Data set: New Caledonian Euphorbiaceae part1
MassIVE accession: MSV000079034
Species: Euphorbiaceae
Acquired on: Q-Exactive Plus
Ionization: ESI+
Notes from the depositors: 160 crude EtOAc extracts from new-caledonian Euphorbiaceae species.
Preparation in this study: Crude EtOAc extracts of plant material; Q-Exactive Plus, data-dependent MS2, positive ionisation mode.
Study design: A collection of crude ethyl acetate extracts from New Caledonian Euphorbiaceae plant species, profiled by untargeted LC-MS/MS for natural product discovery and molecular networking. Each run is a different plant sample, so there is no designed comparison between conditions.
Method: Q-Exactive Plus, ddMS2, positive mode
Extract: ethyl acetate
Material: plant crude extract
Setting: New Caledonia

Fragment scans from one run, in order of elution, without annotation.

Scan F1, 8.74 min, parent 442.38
++++ (above 50% of base peak) | 95.0867,109.1023,121.1023
+++ (20-50%) | 69.0711,81.0710,97.1023,107.0867,123.1179,135.1179,137.1336,147.1179,149.1337,163.1494,205.1968
++ (5-20%) | 55.0554,83.0867,93.0710,110.1056,111.1179,119.0865,133.1022,161.1336,167.1080,175.1493,191.1810,203.1812,217.1965,231.2129

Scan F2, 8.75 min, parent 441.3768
++++ (above 50% of base peak) | 95.0867,109.1023,121.1023
+++ (20-50%) | 81.0711,97.1024,107.0867,123.1180,135.1179,137.1336,147.1181,149.1336,163.1494,205.1967
++ (5-20%) | 55.0554,69.0710,83.0867,93.0711,111.1180,119.0867,133.1024,161.1336,167.1081,175.1493,181.1237,189.1653,203.1810,217.1970,231.2122

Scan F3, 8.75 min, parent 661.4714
++++ (above 50% of base peak) | 109.1023,195.1008,405.2282,489.3589,661.4755
+++ (20-50%) | 67.0554,81.0709,95.0867,173.1186
++ (5-20%) | 57.0710,71.0867,83.0867,85.1023,97.1022,107.0864,119.0865,123.1179,155.1080,383.2462,406.2312,467.3766,490.3618
+ (below 5%) | 69.0710,89.0608,93.0710,121.1020,137.0975,468.3794

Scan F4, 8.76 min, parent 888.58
++++ (above 50% of base peak) | 521.2594,522.2643
+++ (20-50%) | 523.2691
++ (5-20%) | 63.9083,449.2350,450.2390,493.2655,494.2694,507.2429,533.2593,536.2457,549.2540,550.2581,581.2805,609.2769,610.2790
+ (below 5%) | 83.0866,492.2572,495.2780,508.2466,524.2750,531.2452,532.2485,535.2371,537.2537,582.2875,591.2633,592.2677

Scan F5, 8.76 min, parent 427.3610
++++ (above 50% of base peak) | 95.0867,109.1024,121.1024
+++ (20-50%) | 81.0711,97.1024,107.0867,123.1180,135.1180,149.1337,205.1969
++ (5-20%) | 55.0554,69.0711,83.0867,93.0711,96.0900,110.1057,111.1180,119.0867,133.1024,137.1337,147.1180,153.0923,161.1339,163.1495,167.1081,175.1496,217.1969,231.2124

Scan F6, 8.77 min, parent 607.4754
++++ (above 50% of base peak) | 327.2322
++ (5-20%) | 81.0709,95.0868,328.2353
+ (below 5%) | 69.0711,71.0862,90.9927,93.0707,97.1026,107.0871,109.1024,119.0866,121.1020,133.1022,135.1182,145.1022,147.1184,159.1176,161.1336,177.0567,380.8471,547.2604,571.0020

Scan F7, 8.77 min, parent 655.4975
++++ (above 50% of base peak) | 109.1023,311.2971,655.4979
+++ (20-50%) | 67.0554,81.0710,95.0867,165.0921,312.3012
++ (5-20%) | 55.0553,57.0711,60.0455,66.0069,69.0710,71.0866,83.0867,85.1023,89.0607,97.1024,107.0868,119.0866,173.1194,375.2545
+ (below 5%) | 121.1024,123.1183,133.0867,133.1026,135.1176,319.2271

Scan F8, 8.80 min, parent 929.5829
++++ (above 50% of base peak) | 531.2413,559.2361
+++ (20-50%) | 485.2361,515.2460,532.2452,549.2521,591.2623
++ (5-20%) | 69.0709,459.2174,484.2273,503.2472,513.2298,514.2337,516.2503,536.2449,541.2261,548.2446,550.2608,560.2395,592.2688,607.2585,608.2651,609.2695,651.2853
+ (below 5%) | 81.0705,492.2517,547.2388,652.2851

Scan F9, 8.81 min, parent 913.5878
++++ (above 50% of base peak) | 575.2677,635.2888
+++ (20-50%) | 576.2714
++ (5-20%) | 533.2583,591.2629,593.2790,619.2585,634.2813,636.2913
+ (below 5%) | 69.0707,81.0707,83.0863,95.0864,101.0717,501.2312,502.2386,503.2464,531.2417,534.2664,547.2614,559.2359,561.2504,562.2592,592.2685,594.2814,606.2458,620.2604

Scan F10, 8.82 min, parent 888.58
++++ (above 50% of base peak) | 521.2572,522.2618
+++ (20-50%) | 523.2668
++ (5-20%) | 63.9877,449.2304,450.2372,493.2642,494.2684,507.2430,536.2458,549.2512,550.2555,581.2779,609.2736,610.2782
+ (below 5%) | 69.0706,81.0706,109.1020,492.2530,508.2436,531.2386,532.2435,533.2635,537.2458,548.2411,582.2784,591.2628,592.2652

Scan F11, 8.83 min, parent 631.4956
++++ (above 50% of base peak) | 67.0549,71.0862,81.0705,93.0704,95.0861,179.1433
+++ (20-50%) | 55.0550,69.0706,79.0549,83.0861,91.0548,99.0809,105.0703,107.0860,109.1016,119.0860,121.1016,133.1014,135.1171,161.1327,277.2160
++ (5-20%) | 97.0653,97.1018,123.1172,147.1171,149.1328,151.1119,337.2741

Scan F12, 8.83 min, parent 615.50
++++ (above 50% of base peak) | 67.0549,69.0706,81.0705,93.0703,95.0860
+++ (20-50%) | 55.0550,71.0862,79.0548,83.0861,89.0603,97.1016,105.0703,107.0859,109.1015,119.0858,121.1014,123.1170,131.0857,133.1015,135.1171,145.1015,147.1170,149.1324,159.1172,161.1326,173.1328,175.1485,187.1483

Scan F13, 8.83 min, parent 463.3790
++++ (above 50% of base peak) | 69.0706,177.0912
+++ (20-50%) | 57.0707,71.0862,83.0861,97.1017,137.0599,139.0756,165.0550,179.0705,445.3684
++ (5-20%) | 55.0550,81.0705,85.1018,95.0860,107.0860,109.1018,111.1172,121.1016,125.0601,149.0961,151.0756,165.0911,167.0705,193.0861,399.3636,403.3584,417.3719

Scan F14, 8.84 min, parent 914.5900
++++ (above 50% of base peak) | 575.2662,576.2695,635.2867
+++ (20-50%) | 531.2403,636.2903
++ (5-20%) | 485.2374,503.2446,515.2460,533.2587,534.2631,549.2504,559.2346,577.2670,591.2612,592.2697,593.2756,594.2802,619.2552,620.2560,634.2799,637.2869
+ (below 5%) | 69.0704,101.0714,502.2355,561.2510,562.2541,606.2447,609.2692

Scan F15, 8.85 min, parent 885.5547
++++ (above 50% of base peak) | 547.2351
+++ (20-50%) | 548.2384
++ (5-20%) | 607.2561,608.2596
+ (below 5%) | 69.0706,475.2127,519.2394,579.2622,606.2460

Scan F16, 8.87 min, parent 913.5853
++++ (above 50% of base peak) | 575.2655,635.2864
+++ (20-50%) | 576.2688
++ (5-20%) | 533.2578,561.2491,591.2610,593.2755,619.2556,634.2782,636.2892
+ (below 5%) | 69.0705,501.2281,502.2361,503.2423,534.2607,547.2406,559.2324,562.2566,574.2613,592.2679,594.2742,603.2632,606.2461,620.2590

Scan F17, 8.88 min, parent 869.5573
++++ (above 50% of base peak) | 533.2549,593.2755
+++ (20-50%) | 534.2583,592.2681
++ (5-20%) | 459.2176,460.2226,594.2800
+ (below 5%) | 69.0698,101.0703,461.2307,491.2441,492.2509,519.2379,520.2425,532.2468,565.2842,577.2467,591.2611

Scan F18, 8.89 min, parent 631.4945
++++ (above 50% of base peak) | 67.0548,69.0705,81.0704,93.0702,95.0859,107.0858,109.1014,151.1118
+++ (20-50%) | 55.0549,71.0862,79.0548,81.0340,83.0859,91.0547,95.0495,105.0700,119.0857,121.1015,133.1013,135.1167,147.1168,161.1326,179.1431,277.2161
++ (5-20%) | 97.1014,123.1169,125.0961,149.1325

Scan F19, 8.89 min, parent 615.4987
++++ (above 50% of base peak) | 67.0549,69.0706,81.0704,83.0861,89.0603,93.0703,95.0860,109.1014,119.0858,121.1014,133.1014,135.1171,147.1169,259.2061
+++ (20-50%) | 55.0550,57.0706,63.9907,79.0548,91.0547,97.1017,105.0703,107.0859,131.0855,145.1013,149.1326,159.1171,161.1325,339.2911

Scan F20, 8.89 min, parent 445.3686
++++ (above 50% of base peak) | 57.0707,69.0706,81.0705,83.0862,95.0860,139.0755
+++ (20-50%) | 55.0550,71.0861,93.0705,97.1017,107.0860,109.1015,151.0756,165.0546,165.0914,177.0910
++ (5-20%) | 67.0548,85.1018,91.0577,111.1171,121.1016,123.1170,135.1169,137.0595,149.1328,163.1484,179.0700,203.1064

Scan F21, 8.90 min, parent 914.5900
++++ (above 50% of base peak) | 531.2391,575.2657,576.2690,635.2863
+++ (20-50%) | 559.2341,591.2605,636.2899
++ (5-20%) | 485.2333,503.2440,515.2446,533.2574,534.2609,549.2506,561.2493,562.2541,577.2624,592.2630,593.2774,594.2787,609.2732,619.2550,620.2582,634.2779,637.2813
+ (below 5%) | 69.0705,459.2159,502.2358,521.2606

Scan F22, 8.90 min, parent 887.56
++++ (above 50% of base peak) | 547.2342,548.2376
+++ (20-50%) | 549.2419,608.2583
++ (5-20%) | 475.2090,521.2552,531.2400,550.2480,607.2547,609.2650
+ (below 5%) | 69.0706,474.2002,476.2136,503.2441,519.2391,520.2426,522.2626,532.2459,580.2653,591.2623,610.2708

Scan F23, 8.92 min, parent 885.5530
++++ (above 50% of base peak) | 547.2341
+++ (20-50%) | 548.2374,607.2551
++ (5-20%) | 608.2585
+ (below 5%) | 475.2112,519.2402,579.2602,606.2475

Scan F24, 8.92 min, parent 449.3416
++++ (above 50% of base peak) | 69.0705,187.0753
+++ (20-50%) | 55.0550,57.0706,71.0861,81.0704,83.0860,97.1015,171.0804,197.0960,211.1113,225.0911,235.1116,253.1222
++ (5-20%) | 85.1016,93.0704,95.0859,109.1015,111.1170,161.0594,199.0757,209.0960,211.0755,213.0908,221.0958,225.1260,238.0987,239.1062

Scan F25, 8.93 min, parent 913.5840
++++ (above 50% of base peak) | 575.2652
+++ (20-50%) | 561.2502,576.2692,619.2552,635.2861
++ (5-20%) | 533.2567,562.2526,591.2576,592.2656,593.2771,603.2589,620.2597,634.2786,636.2897
+ (below 5%) | 63.9548,63.9586,69.0705,83.0860,95.0859,501.2293,502.2346,503.2430,531.2411,534.2594,547.2400,559.2300,574.2615,594.2774

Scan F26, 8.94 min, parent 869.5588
++++ (above 50% of base peak) | 533.2554,593.2759
+++ (20-50%) | 534.2586,592.2686
++ (5-20%) | 459.2181,460.2239,519.2388,594.2798
+ (below 5%) | 69.0705,461.2328,492.2514,505.2191,520.2441,532.2485,560.2417,565.2830,577.2475,591.2611

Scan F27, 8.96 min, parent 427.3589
++++ (above 50% of base peak) | 95.0863,109.1018,121.1018,135.1172
+++ (20-50%) | 69.0707,81.0707,93.0707,107.0862,123.1174,137.1330,147.1172,149.1329,151.1488,161.1327,175.1483,231.2113
++ (5-20%) | 57.0707,83.0863,97.1019,110.1051,111.1173,119.0863,133.1017,163.1481,165.0912,205.1958,217.1960,245.2274

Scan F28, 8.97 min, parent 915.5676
++++ (above 50% of base peak) | 531.2421,559.2368
+++ (20-50%) | 485.2348,503.2467,515.2472,532.2457,549.2525,576.2723,577.2501,591.2623
++ (5-20%) | 69.0708,101.0717,504.2560,516.2468,521.2541,541.2250,550.2545,560.2373,562.2540,575.2686,578.2507,592.2632,608.2654,609.2746,620.2562,635.2929,636.2875,637.2722

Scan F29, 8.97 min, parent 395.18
++++ (above 50% of base peak) | 69.0708,269.1869
+++ (20-50%) | 268.1829
++ (5-20%) | 57.0709,70.0742,81.0708,83.0865,98.0974,109.1020,254.1634,270.1905
+ (below 5%) | 84.0898,95.0865,97.0658,107.0865,110.1055,121.1018,123.1177,200.1163,211.1497,212.1529,215.1424,228.1478,241.1598,242.1628,253.1597,267.1756,311.1175

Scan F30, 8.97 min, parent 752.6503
++++ (above 50% of base peak) | 480.3975
+++ (20-50%) | 69.0709,81.0708,481.4011,616.5225,752.6488
++ (5-20%) | 95.0863,410.3812,437.3907,452.4027,492.3971,617.5292
+ (below 5%) | 79.0553,93.0709,107.0865,137.1338,438.3798
